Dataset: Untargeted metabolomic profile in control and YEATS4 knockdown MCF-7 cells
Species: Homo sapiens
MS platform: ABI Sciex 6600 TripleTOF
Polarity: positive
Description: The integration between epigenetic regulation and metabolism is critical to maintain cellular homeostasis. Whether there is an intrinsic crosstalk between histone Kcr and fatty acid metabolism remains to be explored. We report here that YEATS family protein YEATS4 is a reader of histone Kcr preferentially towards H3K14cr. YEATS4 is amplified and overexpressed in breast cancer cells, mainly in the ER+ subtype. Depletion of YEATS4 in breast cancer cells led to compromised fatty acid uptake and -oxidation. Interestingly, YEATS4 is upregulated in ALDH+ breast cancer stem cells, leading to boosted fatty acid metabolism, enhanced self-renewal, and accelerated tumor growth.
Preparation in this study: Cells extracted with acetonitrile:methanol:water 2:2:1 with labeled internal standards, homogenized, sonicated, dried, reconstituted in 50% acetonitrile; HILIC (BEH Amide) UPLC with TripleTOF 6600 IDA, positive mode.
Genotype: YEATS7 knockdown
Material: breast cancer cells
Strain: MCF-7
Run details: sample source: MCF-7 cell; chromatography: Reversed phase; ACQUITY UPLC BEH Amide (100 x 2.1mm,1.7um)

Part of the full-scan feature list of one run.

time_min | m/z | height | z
4.24 | 488.209 | 1.4e3 | 1
4.24 | 552.212 | 1.3e3 | 1
4.24 | 394.682 | 1.3e3 | -
4.24 | 151.081 | 1.3e3 | -
4.25 | 216.062 | 4.8e3 | -
4.25 | 212.086 | 2.5e3 | -
4.25 | 235.174 | 2.4e3 | -
4.27 | 389.173 | 7.3e3 | -
4.27 | 184.102 | 6.5e3 | 1
4.27 | 156.046 | 4.3e3 | -
4.27 | 257.156 | 3.9e3 | -
4.27 | 497.244 | 3.4e3 | 1
4.27 | 646.242 | 2.2e3 | 1
4.27 | 411.157 | 2.2e3 | -
4.27 | 364.139 | 2.2e3 | -
4.27 | 90.057 | 2.1e3 | -
4.27 | 542.244 | 1.7e3 | -
4.27 | 592.210 | 1.7e3 | 1
4.28 | 60.082 | 4.4e3 | -
4.28 | 148.118 | 3.4e3 | -
4.28 | 400.130 | 1.9e3 | -
4.28 | 487.144 | 1.8e3 | -
4.28 | 88.078 | 1.7e3 | -
4.28 | 331.215 | 1.5e3 | -
4.28 | 340.081 | 1.5e3 | -
4.29 | 312.072 | 4.3e3 | -
4.29 | 217.115 | 1.9e3 | -
4.30 | 270.211 | 3.8e3 | -
4.30 | 284.590 | 1.7e3 | -
4.30 | 481.128 | 1.4e3 | -
4.31 | 286.038 | 4.1e3 | -
4.31 | 180.984 | 2.8e3 | -
4.31 | 189.142 | 2.5e3 | -
4.31 | 346.059 | 1.5e3 | -
4.31 | 369.124 | 1.4e3 | -
4.31 | 233.097 | 1.3e3 | -
4.32 | 328.051 | 1.3e4 | 1
4.32 | 252.061 | 1.1e4 | -
4.32 | 338.980 | 3.3e3 | -
4.32 | 486.046 | 1.9e3 | -
4.32 | 236.083 | 1.8e3 | -
4.32 | 298.003 | 1.7e3 | -
4.32 | 239.111 | 1.4e3 | -
4.32 | 265.070 | 1.4e3 | -
4.32 | 178.092 | 1.3e3 | -
4.33 | 315.187 | 4.0e3 | -
4.33 | 362.036 | 2.7e3 | -
4.33 | 287.102 | 2.3e3 | -
4.33 | 242.993 | 1.6e3 | -
4.33 | 284.594 | 1.4e3 | -
4.34 | 85.030 | 1.3e4 | -
4.34 | 240.131 | 1.0e4 | 1
4.34 | 144.106 | 7.0e3 | -
4.34 | 300.141 | 3.5e3 | -
4.34 | 317.124 | 1.8e3 | -
4.35 | 217.485 | 7.6e3 | -
4.35 | 83.000 | 4.6e3 | -
4.35 | 341.094 | 4.4e3 | -
4.35 | 274.985 | 3.3e3 | -
4.35 | 279.170 | 3.2e3 | -
4.35 | 100.938 | 2.9e3 | -
4.35 | 488.162 | 2.7e3 | -
4.35 | 375.075 | 2.1e3 | 1
4.35 | 202.052 | 2.0e3 | -
4.35 | 61.012 | 1.9e3 | -
4.35 | 758.250 | 1.3e3 | 1
4.35 | 325.118 | 1.3e3 | -
4.35 | 451.071 | 1.3e3 | -
4.36 | 232.057 | 1.1e4 | -
4.36 | 353.097 | 9.0e3 | 1
4.36 | 157.022 | 6.9e3 | -
4.36 | 102.058 | 6.6e3 | -
4.36 | 524.077 | 5.8e3 | -
4.36 | 506.115 | 5.7e3 | 1
4.36 | 321.090 | 5.3e3 | -
4.36 | 417.085 | 4.7e3 | -
4.36 | 206.023 | 3.8e3 | -
4.36 | 257.977 | 3.8e3 | -
4.36 | 190.007 | 3.5e3 | -
4.36 | 303.997 | 3.2e3 | -
4.36 | 246.056 | 2.4e3 | -
4.36 | 141.044 | 2.4e3 | -
4.36 | 419.064 | 2.4e3 | -
4.36 | 540.102 | 2.4e3 | -
4.36 | 99.981 | 2.2e3 | -
4.36 | 356.045 | 2.2e3 | -
4.36 | 401.106 | 2.1e3 | 1
4.36 | 522.146 | 2.0e3 | -
4.36 | 242.994 | 1.8e3 | -
4.36 | 405.147 | 1.8e3 | -
4.36 | 201.167 | 1.8e3 | -
4.36 | 379.135 | 1.8e3 | -
4.36 | 298.002 | 1.6e3 | -
4.36 | 343.073 | 1.6e3 | -
4.36 | 490.140 | 1.5e3 | 1
4.36 | 225.017 | 1.5e3 | -
4.36 | 251.009 | 1.4e3 | -
4.36 | 452.193 | 1.4e3 | -
4.36 | 393.026 | 1.3e3 | -
4.36 | 550.163 | 1.3e3 | -
4.36 | 268.035 | 1.3e3 | -
4.37 | 229.039 | 9.4e3 | -
4.37 | 346.008 | 8.0e3 | -
4.37 | 270.019 | 6.9e3 | -
4.37 | 253.562 | 5.0e3 | -
4.37 | 330.030 | 3.3e3 | -
4.37 | 244.585 | 2.8e3 | -
4.37 | 233.057 | 2.4e3 | -
4.37 | 125.029 | 2.3e3 | -
4.37 | 106.051 | 2.3e3 | -
4.37 | 468.172 | 1.4e3 | -
4.37 | 428.014 | 1.3e3 | -
4.38 | 148.047 | 4.7e3 | -
4.39 | 244.088 | 4.3e3 | -
4.39 | 205.093 | 3.2e3 | -
4.39 | 179.033 | 1.4e3 | -
4.41 | 274.150 | 1.7e3 | -
4.43 | 124.028 | 1.2e4 | -
4.43 | 189.130 | 3.3e3 | -
4.43 | 282.131 | 3.0e3 | 1
4.43 | 329.053 | 1.5e3 | -
4.43 | 235.605 | 1.4e3 | -
4.43 | 111.007 | 1.4e3 | -
4.43 | 249.053 | 1.3e3 | -
4.44 | 87.102 | 3.6e3 | -
4.44 | 122.085 | 2.7e3 | -
4.44 | 398.992 | 1.8e3 | 1
4.44 | 331.075 | 1.7e3 | -
4.44 | 260.966 | 1.6e3 | -
4.46 | 414.971 | 4.3e3 | -
4.46 | 146.086 | 3.8e3 | -
4.46 | 246.143 | 3.0e3 | -
4.46 | 198.982 | 1.7e3 | -
4.46 | 143.060 | 1.7e3 | -
4.46 | 323.003 | 1.4e3 | -
4.47 | 240.996 | 8.9e3 | 1
4.47 | 159.001 | 6.6e3 | 1
4.47 | 412.188 | 4.2e3 | 1
4.47 | 410.057 | 2.4e3 | -
4.47 | 198.984 | 1.9e3 | -
4.47 | 486.047 | 1.8e3 | 1
4.47 | 220.126 | 1.8e3 | -
4.48 | 214.961 | 5.6e3 | -
4.48 | 139.054 | 3.9e3 | -
4.48 | 162.081 | 1.6e3 | -
4.50 | 180.083 | 5.3e3 | -
4.50 | 138.071 | 4.2e3 | -
4.50 | 180.985 | 3.3e3 | -
4.50 | 260.170 | 2.4e3 | 1
4.50 | 187.064 | 1.7e3 | -
4.51 | 338.981 | 4.0e3 | -
4.52 | 215.146 | 9.7e3 | -
4.55 | 136.066 | 5.4e3 | -
4.55 | 713.365 | 3.2e3 | -
4.55 | 155.086 | 1.9e3 | -
4.55 | 547.310 | 1.8e3 | 1
4.55 | 172.949 | 1.4e3 | -
4.56 | 123.059 | 5.7e3 | -
4.56 | 141.070 | 5.6e3 | -
4.56 | 183.050 | 3.2e3 | -
4.56 | 279.104 | 2.5e3 | -
4.56 | 536.292 | 2.3e3 | 1
4.57 | 321.970 | 3.7e3 | -
4.57 | 451.964 | 2.6e3 | -
4.57 | 245.981 | 2.3e3 | -
4.57 | 310.978 | 2.0e3 | -
4.57 | 286.186 | 1.6e3 | -
4.57 | 237.096 | 1.3e3 | -
4.59 | 205.003 | 1.0e4 | -
4.59 | 290.990 | 3.9e3 | -
4.60 | 1018.199 | 1.2e4 | -
4.60 | 396.038 | 1.2e4 | 2
4.60 | 582.570 | 1.0e4 | 1
4.60 | 270.022 | 1.0e4 | -
4.60 | 398.047 | 1.0e4 | -
4.60 | 1143.219 | 9.8e3 | -
4.60 | 457.552 | 7.8e3 | 1
4.60 | 253.042 | 7.7e3 | -
4.60 | 789.076 | 6.9e3 | 1
4.60 | 539.036 | 6.7e3 | 1
4.60 | 273.017 | 6.5e3 | -
4.60 | 878.145 | 6.4e3 | -
4.60 | 520.061 | 6.4e3 | -
4.60 | 753.123 | 6.4e3 | -
4.60 | 664.054 | 6.4e3 | 1
4.60 | 645.080 | 6.3e3 | -
4.60 | 707.592 | 6.0e3 | 1
4.60 | 395.542 | 5.8e3 | -
4.60 | 914.096 | 5.5e3 | 1
4.60 | 1145.212 | 5.2e3 | -
4.60 | 1020.193 | 4.7e3 | -
4.60 | 646.078 | 4.5e3 | -
4.60 | 189.024 | 4.0e3 | 1
4.60 | 832.610 | 3.8e3 | -
4.60 | 1023.149 | 3.7e3 | -
4.60 | 1001.171 | 3.7e3 | -
4.60 | 771.099 | 3.6e3 | -
4.60 | 518.113 | 3.5e3 | -
4.60 | 184.079 | 3.2e3 | -
4.60 | 257.125 | 3.1e3 | -
4.60 | 406.030 | 2.9e3 | -
4.60 | 593.559 | 2.7e3 | 1
4.60 | 507.166 | 2.6e3 | -
4.60 | 476.527 | 2.5e3 | 2
4.60 | 656.074 | 2.2e3 | 2
4.60 | 531.051 | 2.1e3 | -
4.60 | 125.646 | 2.0e3 | -
4.60 | 632.187 | 2.0e3 | -
4.60 | 781.091 | 2.0e3 | 1
4.60 | 574.582 | 1.9e3 | 2
4.60 | 718.584 | 1.7e3 | 2
4.60 | 777.103 | 1.6e3 | -
4.60 | 1025.149 | 1.5e3 | -
4.60 | 727.566 | 1.3e3 | -
4.60 | 898.124 | 1.3e3 | -
4.61 | 433.263 | 3.8e3 | 1
4.61 | 447.255 | 3.2e3 | -
4.61 | 110.074 | 2.5e3 | -
4.61 | 222.019 | 2.3e3 | -
4.61 | 83.012 | 2.1e3 | -
4.61 | 316.198 | 1.6e3 | -
4.62 | 269.171 | 1.0e4 | -
4.62 | 156.081 | 3.8e3 | -
4.62 | 576.983 | 2.6e3 | -
4.62 | 435.996 | 1.8e3 | -
4.63 | 220.036 | 9.2e3 | -
4.63 | 121.068 | 9.0e3 | -
4.63 | 261.144 | 4.8e3 | -
4.63 | 753.409 | 4.3e3 | 1
4.63 | 264.081 | 4.3e3 | -
4.63 | 77.040 | 4.3e3 | -
4.63 | 107.052 | 3.5e3 | -
4.63 | 109.068 | 2.7e3 | -
4.63 | 351.135 | 2.6e3 | -
4.63 | 561.347 | 2.6e3 | -
4.63 | 526.137 | 2.2e3 | -
4.64 | 175.125 | 6.8e3 | 1
4.64 | 583.329 | 3.7e3 | 1
4.64 | 381.118 | 2.0e3 | -
4.64 | 288.111 | 1.7e3 | -
4.64 | 112.090 | 1.5e3 | -
4.64 | 321.142 | 1.5e3 | -
4.64 | 599.302 | 1.5e3 | -
4.64 | 397.094 | 1.5e3 | -
4.64 | 169.103 | 1.4e3 | -
4.64 | 693.136 | 1.3e3 | -
4.64 | 117.060 | 1.3e3 | -
4.66 | 187.042 | 8.9e3 | -
4.66 | 246.155 | 8.3e3 | 1
4.66 | 406.071 | 5.4e3 | -
4.66 | 197.066 | 4.5e3 | -
4.66 | 530.165 | 4.5e3 | -
4.66 | 342.075 | 4.1e3 | -
4.66 | 466.166 | 3.3e3 | -
4.66 | 359.138 | 2.0e3 | 1
4.66 | 450.189 | 1.9e3 | -
4.66 | 363.104 | 1.9e3 | -
4.66 | 504.119 | 1.5e3 | -
4.67 | 84.047 | 1.0e4 | -
4.67 | 414.135 | 9.7e3 | -
4.67 | 297.052 | 8.4e3 | 1
4.67 | 452.083 | 8.0e3 | -
4.67 | 516.079 | 7.4e3 | 1
4.67 | 299.103 | 5.5e3 | -
4.67 | 168.002 | 4.7e3 | -
4.67 | 212.048 | 3.5e3 | -
4.67 | 366.178 | 2.1e3 | -
4.67 | 440.120 | 2.0e3 | -
4.68 | 303.098 | 1.0e4 | -
4.68 | 201.094 | 2.9e3 | -
4.68 | 423.237 | 2.5e3 | -
4.68 | 628.298 | 1.8e3 | -
4.68 | 534.094 | 1.7e3 | -
4.68 | 311.035 | 1.5e3 | -
4.68 | 383.205 | 1.5e3 | -
4.69 | 401.255 | 1.0e4 | -
4.69 | 539.301 | 6.0e3 | -
4.69 | 250.089 | 5.5e3 | -
4.69 | 276.191 | 5.4e3 | -
4.69 | 367.096 | 5.3e3 | -
4.69 | 106.052 | 3.3e3 | -
4.69 | 517.320 | 2.7e3 | -
4.69 | 555.276 | 2.1e3 | -
4.69 | 645.308 | 1.4e3 | -
4.71 | 287.137 | 3.8e3 | -
4.71 | 180.108 | 3.6e3 | -
4.71 | 238.046 | 3.1e3 | -
4.71 | 277.099 | 1.5e3 | -
4.71 | 217.115 | 1.4e3 | -
4.71 | 281.063 | 1.4e3 | -
4.71 | 295.106 | 1.4e3 | -
4.72 | 166.091 | 1.4e4 | 1
4.72 | 245.159 | 5.6e3 | -
4.72 | 252.062 | 1.4e3 | -
4.72 | 302.042 | 1.4e3 | -
4.73 | 256.974 | 8.7e3 | -
4.74 | 230.078 | 6.3e3 | -
4.74 | 272.022 | 1.4e3 | -
4.75 | 338.980 | 1.4e3 | -
4.76 | 203.511 | 9.6e3 | -
4.76 | 444.288 | 4.3e3 | -
4.76 | 226.113 | 3.9e3 | -
4.76 | 314.035 | 3.2e3 | -
4.76 | 214.961 | 2.8e3 | -
4.76 | 536.185 | 2.4e3 | -
4.76 | 495.241 | 1.6e3 | -
4.76 | 610.210 | 1.5e3 | 1
4.76 | 301.154 | 1.4e3 | -
4.76 | 378.033 | 1.4e3 | -
4.78 | 303.177 | 3.5e3 | -
4.78 | 248.036 | 3.0e3 | -
4.78 | 264.083 | 2.4e3 | -
4.79 | 141.070 | 1.1e4 | -
4.79 | 180.985 | 3.5e3 | -
4.79 | 211.082 | 2.0e3 | -
4.79 | 328.048 | 1.4e3 | -
4.79 | 435.092 | 1.4e3 | -
4.79 | 228.141 | 1.4e3 | -
4.80 | 121.087 | 3.6e3 | -
4.80 | 208.177 | 2.2e3 | -
4.81 | 243.179 | 1.2e4 | -
4.81 | 170.068 | 1.1e4 | -
4.81 | 130.089 | 4.5e3 | -
4.81 | 231.107 | 4.3e3 | -
4.81 | 122.074 | 3.9e3 | -
4.81 | 171.073 | 3.4e3 | -
4.81 | 347.205 | 3.0e3 | -
4.81 | 152.075 | 2.4e3 | -
4.81 | 250.996 | 1.7e3 | -
4.81 | 343.212 | 1.6e3 | -
4.81 | 134.039 | 1.5e3 | -
4.82 | 131.086 | 9.1e3 | -
4.82 | 373.222 | 8.2e3 | 1
4.82 | 200.054 | 2.4e3 | -
4.82 | 303.081 | 2.3e3 | -
4.82 | 354.253 | 2.0e3 | -
4.82 | 254.170 | 1.4e3 | -
4.84 | 271.107 | 6.1e3 | 1
4.84 | 236.028 | 2.2e3 | -
4.84 | 634.393 | 1.9e3 | -
4.84 | 285.122 | 1.8e3 | -
4.85 | 368.180 | 1.3e4 | 1
4.85 | 68.051 | 1.2e4 | 1
4.85 | 406.141 | 8.1e3 | 1
4.85 | 329.116 | 4.7e3 | -
4.85 | 291.074 | 4.2e3 | 1
4.85 | 499.226 | 4.2e3 | 1
4.85 | 198.068 | 4.0e3 | 1
4.85 | 326.625 | 3.6e3 | -
4.85 | 335.103 | 3.5e3 | -
4.85 | 192.583 | 3.3e3 | 2
4.85 | 422.109 | 3.3e3 | -
4.85 | 450.172 | 3.3e3 | 1
4.85 | 390.164 | 2.9e3 | 1
4.85 | 269.593 | 2.8e3 | -
4.85 | 287.102 | 2.4e3 | -
4.85 | 138.056 | 2.4e3 | -
4.85 | 386.175 | 2.4e3 | -
4.85 | 428.126 | 2.4e3 | -
4.85 | 559.158 | 2.2e3 | 1
4.85 | 253.113 | 2.2e3 | -
4.85 | 154.022 | 2.1e3 | -
4.85 | 261.101 | 2.0e3 | -
4.85 | 521.200 | 1.9e3 | 1
4.85 | 472.157 | 1.7e3 | -
4.85 | 195.051 | 1.7e3 | -
4.85 | 351.097 | 1.6e3 | -
4.85 | 69.859 | 1.5e3 | -
4.85 | 313.136 | 1.4e3 | -
4.85 | 414.126 | 1.3e3 | -
4.86 | 537.180 | 2.7e3 | 1
4.86 | 115.725 | 2.4e3 | -
4.86 | 81.046 | 2.0e3 | -
4.86 | 401.266 | 1.8e3 | -
4.86 | 98.063 | 1.5e3 | -
4.88 | 211.076 | 8.8e3 | 1
4.88 | 174.129 | 8.3e3 | -
4.88 | 304.162 | 5.0e3 | -
4.88 | 342.110 | 2.2e3 | -
4.89 | 172.065 | 6.5e3 | -
4.89 | 84.046 | 3.3e3 | -
4.89 | 171.082 | 1.5e3 | -
4.90 | 310.188 | 1.1e4 | -
4.90 | 157.102 | 1.1e4 | -
4.90 | 106.089 | 1.3e3 | -
4.92 | 300.133 | 1.0e4 | 1
4.92 | 123.047 | 4.6e3 | -
4.92 | 366.064 | 4.3e3 | 1
4.92 | 215.146 | 3.0e3 | -
4.92 | 499.222 | 2.6e3 | -
4.92 | 302.182 | 2.1e3 | -
4.92 | 276.136 | 1.6e3 | -
4.92 | 280.059 | 1.3e3 | -
4.93 | 102.094 | 6.3e3 | -
4.93 | 110.074 | 3.2e3 | -
4.93 | 277.100 | 1.5e3 | -
4.94 | 338.089 | 3.4e3 | -
4.94 | 348.183 | 2.2e3 | -
4.94 | 375.112 | 1.7e3 | 1
4.94 | 397.093 | 1.3e3 | -
